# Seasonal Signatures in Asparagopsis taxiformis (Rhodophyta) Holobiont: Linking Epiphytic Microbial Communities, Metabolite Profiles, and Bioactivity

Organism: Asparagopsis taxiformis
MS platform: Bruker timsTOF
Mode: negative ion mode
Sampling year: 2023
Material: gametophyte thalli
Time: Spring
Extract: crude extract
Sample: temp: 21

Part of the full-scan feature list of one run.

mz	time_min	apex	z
146.0459	0.43	1.7e4	-
168.0334	0.43	7.7e3	-
117.0193	0.43	5.2e3	-
102.0561	0.43	4.4e3	-
253.0931	0.46	8.2e5	1
141.0170	0.46	2.4e5	-
160.9220	0.46	1.0e5	-
162.9200	0.46	1.0e5	-
264.7368	0.46	8.1e4	-
262.7389	0.46	7.3e4	-
160.8431	0.46	6.1e4	-
388.6395	0.46	5.9e4	-
223.0203	0.46	4.1e4	-
226.8997	0.46	3.9e4	-
386.6416	0.46	3.9e4	-
390.6374	0.46	3.9e4	-
276.8205	0.46	3.8e4	-
228.8977	0.46	3.8e4	-
282.7355	0.46	3.8e4	-
274.8226	0.46	3.7e4	-
158.8452	0.46	3.2e4	-
162.8410	0.46	3.1e4	-
266.7349	0.46	3.0e4	-
201.9909	0.46	2.7e4	-
518.8376	0.46	2.6e4	-
260.7411	0.46	2.6e4	-
492.5459	0.46	2.4e4	-
516.8393	0.46	2.4e4	-
199.9929	0.46	2.4e4	-
490.5475	0.46	2.3e4	-
242.9252	0.46	2.1e4	-
330.8060	0.46	1.8e4	-
366.6447	0.46	1.7e4	-
296.6878	0.46	1.6e4	-
294.6894	0.46	1.5e4	-
116.9725	0.46	1.4e4	-
218.7892	0.46	1.4e4	-
302.7053	0.46	1.2e4	-
300.7077	0.46	1.2e4	-
220.7869	0.46	1.2e4	-
305.0234	0.46	1.2e4	-
368.6427	0.46	1.2e4	-
308.8126	0.46	1.1e4	-
281.9174	0.46	1.0e4	-
384.6435	0.46	1.0e4	-
201.0042	0.46	9.2e3	-
328.8080	0.46	8.4e3	-
127.0015	0.46	8.2e3	-
332.8036	0.46	8.2e3	-
156.9910	0.46	8.1e3	-
298.6857	0.46	8.0e3	-
324.9282	0.46	7.2e3	-
410.7217	0.46	6.5e3	-
412.7188	0.46	6.2e3	-
113.0229	0.46	5.9e3	-
120.9697	0.46	5.9e3	-
206.9948	0.46	5.7e3	-
306.8152	0.46	5.5e3	-
119.0351	0.46	5.4e3	-
118.9694	0.46	4.2e3	-
182.8251	0.49	8.6e5	-
124.9915	0.49	5.2e5	1
180.8271	0.49	4.5e5	-
184.8230	0.49	4.3e5	-
333.0194	0.49	3.3e5	1
436.9253	0.49	2.8e5	1
434.9272	0.49	1.4e5	1
172.9415	0.49	1.1e5	-
154.9309	0.49	7.8e4	-
174.9385	0.49	6.7e4	-
138.8753	0.49	5.5e4	-
156.9280	0.49	4.9e4	-
691.0256	0.49	4.9e4	-
289.0700	0.49	4.1e4	1
136.8776	0.49	3.8e4	-
538.8307	0.49	3.2e4	-
198.7990	0.49	3.2e4	-
262.8380	0.49	3.2e4	-
392.9753	0.49	3.1e4	-
693.0236	0.49	2.7e4	-
689.0273	0.49	2.5e4	-
124.0074	0.49	2.4e4	-
390.9776	0.49	2.2e4	-
344.7806	0.49	2.1e4	-
200.7971	0.49	1.9e4	-
260.8395	0.49	1.9e4	-
110.9758	0.49	1.8e4	-
258.8372	0.49	1.8e4	-
196.8010	0.49	1.8e4	-
152.0387	0.49	1.8e4	-
165.8945	0.49	1.8e4	-
163.8965	0.49	1.5e4	-
298.9410	0.49	1.4e4	-
140.8726	0.49	1.3e4	-
106.9808	0.49	1.3e4	-
224.8783	0.49	1.2e4	-
300.9394	0.49	1.2e4	-
206.9103	0.49	1.2e4	-
420.7783	0.49	1.2e4	-
198.8840	0.49	1.2e4	-
